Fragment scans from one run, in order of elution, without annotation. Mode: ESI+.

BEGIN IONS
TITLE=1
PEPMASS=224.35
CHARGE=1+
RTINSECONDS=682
57.00 7
58.12 11
60.14 8
73.01 8
79.13 16
91.04 3
91.14 11
93.16 58
95.14 5
114.08 92
119.17 3
121.18 24
132.11 33
139.13 5
142.10 28
155.14 70
156.13 8
160.13 35
165.22 35
173.54 4
178.13 4
179.17 9
183.17 60
184.17 3
196.21 2
201.17 12
224.21 2
224.35 100
END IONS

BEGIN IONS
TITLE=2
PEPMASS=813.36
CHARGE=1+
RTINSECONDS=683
95.18 5
97.20 2
109.21 3
123.24 2
173.54 3
173.55 10
191.19 2
199.67 1
230.65 1
239.47 7
240.48 2
257.50 2
313.58 100
314.59 28
331.61 3
337.79 1
465.71 4
466.72 2
475.09 1
539.82 13
540.83 8
552.05 37
553.05 30
773.60 1
781.32 1
END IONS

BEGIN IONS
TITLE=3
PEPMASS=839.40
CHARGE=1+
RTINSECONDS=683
95.18 9
109.21 6
119.79 4
135.25 6
171.94 5
173.53 9
173.54 35
173.56 7
173.57 4
191.19 6
235.04 6
239.47 8
247.49 9
265.51 7
313.58 100
314.59 38
339.63 87
340.63 36
434.80 8
441.46 6
449.44 6
465.71 7
539.82 17
540.83 11
565.86 11
578.09 61
579.10 60
583.83 10
END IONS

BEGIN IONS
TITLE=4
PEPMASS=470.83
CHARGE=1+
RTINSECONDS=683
71.16 30
85.19 24
89.15 100
90.15 7
112.62 5
113.11 6
117.21 8
130.22 13
133.22 87
173.54 49
173.55 26
177.29 30
212.22 5
215.41 11
259.48 12
327.53 50
328.53 6
333.53 5
336.23 5
409.72 7
453.79 87
454.80 29
470.84 24
END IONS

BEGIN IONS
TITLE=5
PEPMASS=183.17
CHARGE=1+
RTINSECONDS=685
57.00 6
57.80 2
59.99 24
64.06 3
64.15 3
65.33 2
67.15 3
73.01 9
95.15 3
101.06 3
102.27 2
109.75 2
114.08 44
116.49 2
116.69 3
119.09 63
122.14 3
126.90 3
132.11 16
142.10 6
142.12 100
142.23 3
155.14 30
160.13 4
173.55 15
183.17 8
183.19 8
183.37 4
END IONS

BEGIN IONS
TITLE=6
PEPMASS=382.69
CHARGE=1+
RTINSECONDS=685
65.67 7
69.14 7
71.16 32
85.19 30
89.15 100
110.99 6
115.19 13
129.87 6
133.22 58
133.51 6
136.99 6
139.13 5
142.12 5
144.39 7
173.54 22
173.55 7
177.29 12
215.41 8
239.39 41
240.39 10
265.52 6
303.32 6
359.38 15
365.65 72
366.66 17
370.17 6
382.42 6
END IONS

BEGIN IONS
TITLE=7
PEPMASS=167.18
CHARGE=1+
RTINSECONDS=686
57.02 12
62.35 5
77.18 6
77.53 6
80.14 6
85.04 100
93.16 6
103.07 17
107.52 5
107.62 5
109.24 5
113.40 7
114.20 5
121.10 8
126.11 13
127.40 6
144.53 5
149.25 6
157.76 5
163.42 6
163.61 5
END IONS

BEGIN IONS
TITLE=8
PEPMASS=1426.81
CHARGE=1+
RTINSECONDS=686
123.80 3
133.25 4
152.90 4
167.22 5
172.81 4
173.54 100
206.74 4
239.33 12
299.36 15
341.24 5
355.42 10
359.38 7
414.11 4
429.51 5
503.61 5
665.30 5
1100.29 5
1112.50 5
1194.25 5
1328.06 5
1375.36 5
END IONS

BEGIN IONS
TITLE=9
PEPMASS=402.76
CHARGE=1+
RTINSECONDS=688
173.54 3
283.54 100
284.55 17
402.76 35
END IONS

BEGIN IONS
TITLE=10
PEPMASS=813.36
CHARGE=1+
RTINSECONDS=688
95.18 5
109.21 4
173.54 12
173.55 12
191.16 3
191.19 3
218.24 3
218.90 3
234.27 2
239.47 5
240.48 5
294.41 2
313.58 100
314.59 59
315.59 9
327.72 3
331.61 5
339.74 2
506.35 3
512.84 3
539.83 5
540.83 10
541.83 9
547.40 3
552.05 23
553.06 35
554.06 19
770.91 3
END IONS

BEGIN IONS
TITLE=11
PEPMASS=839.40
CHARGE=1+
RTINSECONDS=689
95.18 9
173.54 11
182.18 4
189.83 4
192.78 4
218.68 5
239.47 9
247.49 5
262.28 4
265.52 9
273.22 4
313.58 100
314.59 31
339.63 65
339.90 5
340.63 31
343.01 4
344.80 4
366.77 4
465.71 5
539.82 19
540.83 7
565.87 8
578.09 53
579.10 58
583.83 10
738.11 4
745.69 5
END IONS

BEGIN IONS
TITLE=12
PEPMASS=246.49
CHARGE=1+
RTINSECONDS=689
57.13 4
68.44 4
70.13 8
88.16 13
102.19 5
106.19 7
115.09 4
120.89 3
135.89 3
165.08 4
165.09 7
168.26 3
173.55 9
173.63 3
177.15 10
181.71 3
205.17 3
220.58 4
228.46 8
230.75 3
246.49 100
END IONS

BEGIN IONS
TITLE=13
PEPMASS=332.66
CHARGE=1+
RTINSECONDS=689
91.14 36
92.15 2
165.22 2
173.55 2
240.51 26
241.51 3
332.66 100
END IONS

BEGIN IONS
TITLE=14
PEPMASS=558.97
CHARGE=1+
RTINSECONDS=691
74.09 6
75.66 7
80.17 5
85.19 13
89.15 100
107.11 7
107.52 6
114.46 5
122.72 6
130.22 11
130.79 7
133.22 64
173.55 47
177.29 22
215.41 17
239.78 7
328.33 6
415.66 11
541.93 44
542.94 26
558.98 43
END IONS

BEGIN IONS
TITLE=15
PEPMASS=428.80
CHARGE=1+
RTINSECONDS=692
69.14 3
76.69 1
88.02 1
95.18 1
134.54 1
146.85 1
173.54 4
209.17 1
251.50 1
265.43 1
274.70 1
281.13 1
309.59 100
310.59 17
332.79 1
339.92 1
428.80 53
END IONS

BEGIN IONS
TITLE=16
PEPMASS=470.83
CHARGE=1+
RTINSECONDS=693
71.16 23
72.08 3
73.14 4
85.19 19
89.15 100
90.15 3
117.21 5
130.22 5
133.22 60
173.54 6
173.55 6
177.29 16
215.41 10
221.36 4
239.39 3
259.48 9
327.53 19
329.37 3
358.72 3
389.26 2
453.79 65
454.80 18
470.83 20
END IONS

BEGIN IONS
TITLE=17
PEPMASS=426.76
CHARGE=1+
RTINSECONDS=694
69.14 5
71.16 17
73.14 5
85.19 13
87.97 4
89.15 46
90.15 15
101.16 9
109.21 5
111.15 7
129.18 6
133.22 35
134.22 8
173.54 32
178.29 5
206.99 4
274.31 4
284.46 9
285.84 4
287.31 4
298.95 4
309.59 100
331.89 4
388.72 4
410.73 56
411.73 8
END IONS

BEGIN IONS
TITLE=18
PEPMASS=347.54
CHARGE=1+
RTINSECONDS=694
65.58 4
70.45 4
70.68 4
72.42 4
91.07 5
97.76 4
98.96 4
101.25 4
113.17 4
114.28 4
161.55 4
165.22 100
166.22 8
173.54 16
173.55 20
178.97 5
207.22 3
215.60 4
223.31 4
228.76 4
272.27 4
275.08 4
347.54 8
END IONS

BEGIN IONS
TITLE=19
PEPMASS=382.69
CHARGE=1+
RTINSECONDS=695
64.97 2
69.14 4
71.16 31
73.14 8
85.19 24
89.15 100
94.04 2
115.19 6
130.21 10
133.22 62
151.25 6
173.54 4
173.55 10
177.29 11
195.32 5
215.41 11
223.00 2
223.01 2
239.39 38
259.48 6
341.14 2
359.38 5
365.65 80
366.66 21
END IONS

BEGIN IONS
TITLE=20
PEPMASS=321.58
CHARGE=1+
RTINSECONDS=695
69.14 4
71.16 37
77.93 2
83.17 4
85.19 19
85.96 3
86.19 3
87.13 3
89.15 100
89.43 3
107.18 5
113.95 2
118.07 3
133.22 36
147.06 3
151.25 7
167.13 3
173.54 10
177.29 9
184.12 3
193.97 2
195.32 28
280.37 14
321.58 13
END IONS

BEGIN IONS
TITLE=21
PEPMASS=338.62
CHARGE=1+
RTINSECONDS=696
69.14 6
71.16 35
73.14 5
85.19 28
89.15 100
99.89 3
107.18 4
120.68 4
127.04 3
130.22 9
133.22 49
151.25 9
163.80 3
166.18 3
173.54 16
177.29 12
195.32 60
215.41 7
229.89 4
238.15 3
299.36 4
321.58 94
322.59 11
338.68 3
END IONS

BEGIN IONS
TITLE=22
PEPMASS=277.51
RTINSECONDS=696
57.13 31
71.16 52
85.19 29
89.15 100
116.08 5
133.22 8
151.25 34
159.10 4
159.58 4
173.54 8
173.55 6
175.47 4
197.22 4
214.15 8
216.40 4
246.03 4
272.55 4
END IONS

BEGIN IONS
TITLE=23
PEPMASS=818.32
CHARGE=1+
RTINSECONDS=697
91.31 5
97.56 5
98.69 4
115.15 6
132.81 8
137.07 6
145.33 6
156.70 7
173.54 34
178.06 8
180.14 8
225.21 7
353.62 16
453.79 8
571.60 10
579.86 15
591.31 9
592.08 100
593.09 95
791.32 11
801.02 9
818.32 33
END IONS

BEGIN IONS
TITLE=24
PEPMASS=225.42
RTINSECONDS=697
61.10 6
83.17 4
85.04 4
93.16 6
94.17 7
99.06 9
100.07 20
100.21 11
114.08 17
115.08 4
115.08 4
117.09 34
118.10 100
140.13 16
141.14 39
142.10 6
143.10 6
143.26 6
144.10 19
144.14 3
160.13 3
162.13 49
162.17 4
165.22 4
166.22 7
185.17 19
225.35 18
225.42 35
END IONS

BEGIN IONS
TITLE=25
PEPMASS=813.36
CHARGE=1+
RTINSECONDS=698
95.18 3
97.20 2
109.21 3
123.24 2
173.54 2
173.55 3
191.19 2
239.47 8
240.48 2
257.50 2
298.57 1
313.58 100
314.59 26
331.61 2
465.71 3
466.72 2
539.82 13
540.83 7
552.05 35
553.05 29
END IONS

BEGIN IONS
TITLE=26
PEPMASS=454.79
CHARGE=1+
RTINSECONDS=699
66.00 3
69.14 4
87.13 5
88.92 3
89.15 16
96.53 3
126.42 4
127.95 4
133.22 11
138.08 3
139.97 3
146.63 3
173.54 8
173.55 7
177.29 4
195.32 4
199.37 100
200.37 10
237.61 4
239.39 27
283.46 4
437.74 6
END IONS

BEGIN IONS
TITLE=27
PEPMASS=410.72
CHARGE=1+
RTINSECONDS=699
66.36 3
83.61 3
87.13 3
89.15 4
89.39 3
101.16 9
130.40 3
133.22 3
165.22 12
173.54 20
173.55 10
173.68 3
179.00 3
195.32 10
196.05 3
199.37 100
200.37 12
239.71 3
388.72 4
END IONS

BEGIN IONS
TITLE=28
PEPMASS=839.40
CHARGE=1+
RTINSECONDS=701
95.18 6
109.21 7
121.22 4
123.24 4
135.25 4
152.19 3
173.54 4
173.55 6
239.47 8
264.58 3
265.51 9
266.52 5
272.72 3
306.50 4
313.58 100
314.59 32
339.63 69
340.63 26
465.71 6
500.87 3
539.82 17
540.83 10
565.86 10
566.87 4
578.09 55
579.10 52
583.83 18
679.82 4
END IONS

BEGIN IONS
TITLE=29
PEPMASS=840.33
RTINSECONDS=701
95.18 9
109.21 10
173.53 17
173.54 17
173.55 22
173.55 12
216.37 9
239.47 12
244.87 8
265.51 9
266.52 9
295.36 9
313.58 100
314.59 72
315.59 11
339.63 75
340.63 60
406.20 9
539.82 9
540.82 11
566.87 12
578.09 43
579.10 89
580.10 32
583.83 20
584.84 14
726.92 8
840.33 44
END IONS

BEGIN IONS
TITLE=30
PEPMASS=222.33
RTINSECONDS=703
58.12 38
72.30 6
86.17 6
87.71 6
91.14 27
96.07 6
96.60 6
97.03 6
97.07 7
112.08 64
113.08 12
119.17 31
130.11 7
135.18 26
140.10 34
141.10 9
153.15 13
158.13 20
158.62 7
163.20 20
173.54 11
178.30 37
181.17 7
182.17 6
222.33 100
222.37 8
222.41 9
END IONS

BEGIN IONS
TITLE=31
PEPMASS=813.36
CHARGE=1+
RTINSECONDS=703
95.18 6
96.18 2
97.13 1
105.00 2
109.21 7
111.83 1
123.24 2
139.38 2
173.54 17
239.47 7
240.48 4
257.50 3
298.57 3
303.89 2
313.58 100
314.59 63
315.59 10
450.45 2
466.72 4
467.72 4
539.82 8
540.83 16
541.83 9
552.05 26
553.06 48
554.06 21
561.88 2
575.83 2
END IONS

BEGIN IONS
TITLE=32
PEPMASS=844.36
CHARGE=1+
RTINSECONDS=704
89.40 4
89.78 4
91.48 4
108.62 4
168.53 6
173.54 100
186.07 6
265.64 7
272.92 8
285.55 6
372.18 6
510.51 8
534.75 8
597.35 8
618.12 46
619.13 24
844.36 8
END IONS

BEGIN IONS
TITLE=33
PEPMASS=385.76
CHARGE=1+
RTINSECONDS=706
173.54 1
324.65 100
325.65 21
385.67 1
385.76 20
END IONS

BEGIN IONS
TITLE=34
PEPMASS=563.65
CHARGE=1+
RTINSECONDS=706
75.29 4
87.52 5
98.54 4
102.06 4
118.93 5
140.95 4
173.54 34
263.54 4
264.11 4
275.83 4
563.65 100
END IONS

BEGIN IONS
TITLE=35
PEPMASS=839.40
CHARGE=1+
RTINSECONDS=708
95.18 6
97.20 4
109.21 6
135.25 4
173.54 6
173.55 15
188.68 3
212.14 3
239.47 9
255.31 3
265.52 13
274.03 3
297.13 4
313.58 100
314.59 35
339.63 74
340.63 25
355.04 3
453.68 3
465.71 6
482.03 3
539.82 19
540.83 8
565.86 7
566.87 5
578.09 50
579.10 60
583.83 19
END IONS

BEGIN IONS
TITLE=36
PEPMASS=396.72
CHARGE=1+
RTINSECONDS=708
69.96 4
71.16 24
82.87 5
83.17 7
84.76 4
85.19 22
85.73 4
89.15 81
101.16 10
130.22 5
133.22 62
141.30 5
148.90 5
151.25 8
173.54 12
173.55 6
177.29 12
195.32 9
239.39 44
275.83 5
290.01 5
379.68 100
380.69 21
END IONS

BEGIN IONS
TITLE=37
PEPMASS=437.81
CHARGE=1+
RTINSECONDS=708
67.12 14
69.14 7
81.15 16
89.15 30
93.16 7
95.18 21
109.21 11
121.22 10
133.22 25
145.25 8
147.26 10
173.54 17
221.30 11
239.39 56
276.51 10
357.67 7
367.66 21
384.71 40
385.69 69
386.70 20
402.74 72
403.72 28
403.75 8
404.72 6
419.78 12
420.76 42
421.77 8
437.81 100
END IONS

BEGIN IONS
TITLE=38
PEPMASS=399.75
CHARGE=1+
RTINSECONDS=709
82.39 2
95.18 2
98.55 2
98.72 1
114.17 2
173.55 15
193.19 1
287.64 2
296.59 100
297.59 20
322.20 2
399.71 3
399.75 2
END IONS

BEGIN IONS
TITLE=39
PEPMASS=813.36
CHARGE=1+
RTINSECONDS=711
95.18 6
97.20 2
109.21 2
123.24 2
130.15 1
138.69 1
173.54 6
173.55 3
191.19 4
200.96 2
239.47 7
240.48 3
248.41 2
284.66 2
313.58 100
314.59 67
315.59 11
331.61 2
432.75 2
465.71 3
466.72 4
501.72 2
539.82 7
540.83 12
541.83 6
552.05 26
553.06 49
554.06 22
END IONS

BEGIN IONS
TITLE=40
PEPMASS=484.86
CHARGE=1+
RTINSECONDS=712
71.16 12
74.87 6
76.79 5
78.48 6
85.19 17
88.24 6
89.15 100
91.13 5
99.37 7
118.13 6
133.22 78
173.53 7
173.54 23
177.29 22
192.97 7
239.39 9
262.70 6
272.17 5
283.46 12
327.53 71
328.53 7
334.07 5
467.82 38
468.82 13
484.86 18
END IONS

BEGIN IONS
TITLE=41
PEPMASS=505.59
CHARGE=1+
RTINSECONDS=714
73.12 18
79.01 3
81.76 3
87.37 3
91.15 24
92.37 3
93.13 3
114.19 5
149.19 17
156.78 3
167.22 15
173.54 9
173.55 3
182.08 3
190.26 4
233.02 3
296.48 3
351.31 3
385.56 3
401.38 30
402.38 15
403.36 8
419.41 100
420.41 41
472.17 3
489.54 15
490.54 16
505.82 3
END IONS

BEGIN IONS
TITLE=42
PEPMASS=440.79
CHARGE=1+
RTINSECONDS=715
71.16 14
71.85 6
85.19 24
89.15 100
104.66 6
106.10 5
133.22 58
173.54 60
177.29 20
178.61 5
189.18 4
195.32 6
229.44 7
239.39 16
257.27 4
283.46 80
284.46 7
288.82 5
343.47 19
399.59 5
423.75 74
424.76 15
END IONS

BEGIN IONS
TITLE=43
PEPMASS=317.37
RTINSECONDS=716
61.17 2
69.14 1
76.05 2
77.22 1
78.38 1
109.55 1
115.41 1
121.94 2
130.96 1
157.64 2
168.26 4
173.54 3
173.62 1
195.27 2
197.14 1
205.30 3
220.34 3
223.33 3
261.41 11
274.91 2
275.28 2
302.33 3
303.33 2
317.35 3
317.37 100
317.39 3
317.52 3
END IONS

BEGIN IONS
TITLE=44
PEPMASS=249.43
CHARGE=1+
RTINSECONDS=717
57.13 23
65.19 4
66.22 4
75.40 4
80.61 4
81.15 4
85.04 31
86.39 4
94.23 4
103.07 6
126.11 19
137.20 11
144.14 9
155.50 4
167.18 8
173.54 14
193.31 69
213.05 4
216.07 5
249.43 100
249.47 5
END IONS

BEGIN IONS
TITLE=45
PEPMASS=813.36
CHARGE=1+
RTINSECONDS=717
95.18 5
97.20 1
109.21 3
123.24 2
137.27 1
173.54 5
191.19 3
239.47 8
240.48 2
257.50 1
298.57 2
313.58 100
314.59 28
331.61 2
465.71 4
466.72 2
539.82 14
540.83 7
552.05 42
553.06 31
END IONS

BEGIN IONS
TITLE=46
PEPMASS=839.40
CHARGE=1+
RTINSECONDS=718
95.18 7
109.21 5
121.22 5
135.25 5
173.54 17
173.55 6
191.19 3
239.47 4
247.49 5
250.39 3
257.50 4
265.52 10
313.56 4
313.58 100
314.59 45
329.35 4
339.63 75
340.63 33
465.71 7
486.55 4
535.15 3
539.82 18
540.83 9
565.86 10
566.87 6
578.09 60
579.10 68
583.83 31
END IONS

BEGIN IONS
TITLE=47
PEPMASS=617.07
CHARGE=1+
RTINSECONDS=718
85.19 25
88.73 5
89.15 100
94.10 5
101.09 5
103.13 5
106.70 4
117.21 11
130.22 12
133.22 74
145.74 4
150.18 5
173.54 39
176.54 5
177.29 35
229.44 12
240.26 5
249.70 4
273.51 10
459.73 9
480.91 5
600.03 63
601.04 24
617.07 66
END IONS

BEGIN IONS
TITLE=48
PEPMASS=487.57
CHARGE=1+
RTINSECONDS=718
86.61 4
92.84 5
127.90 5
143.27 5
173.54 20
173.55 4
179.09 5
225.94 5
228.32 4
244.94 5
293.43 5
361.35 5
464.65 4
487.57 100
END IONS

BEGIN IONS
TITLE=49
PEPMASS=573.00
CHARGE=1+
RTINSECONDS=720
85.19 23
87.13 7
89.15 100
90.15 6
117.21 8
130.22 8
133.22 68
173.54 25
173.55 5
177.29 20
221.36 6
229.44 12
230.45 4
273.51 7
296.92 3
313.71 3
313.93 3
352.47 4
371.60 5
415.67 9
555.96 53
556.97 30
573.01 41
END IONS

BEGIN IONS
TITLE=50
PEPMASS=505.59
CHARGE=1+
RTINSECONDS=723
73.12 10
84.94 2
91.15 18
92.09 2
103.61 2
109.32 2
114.15 2
114.19 24
115.82 2
121.02 2
139.96 2
149.19 3
167.22 16
173.54 15
190.26 8
230.73 2
266.23 2
401.38 12
402.38 6
403.36 6
419.41 100
420.41 47
442.45 11
443.45 3
489.54 19
490.54 17
END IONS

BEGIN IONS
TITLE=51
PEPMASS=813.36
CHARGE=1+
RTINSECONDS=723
95.18 3
97.20 1
109.21 3
123.24 2
137.27 1
173.55 2
191.19 2
239.47 8
240.48 2
257.50 1
298.57 1
313.58 100
314.59 29
331.61 2
465.71 4
466.72 2
539.82 14
540.83 8
552.05 38
553.06 30
END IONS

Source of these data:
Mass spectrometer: Orbitrap ID-X
Run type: blank
Method: Orbitrap ID-X, positive mode, MS2
Data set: DOM Interlab-LCMS 2021 - lab13
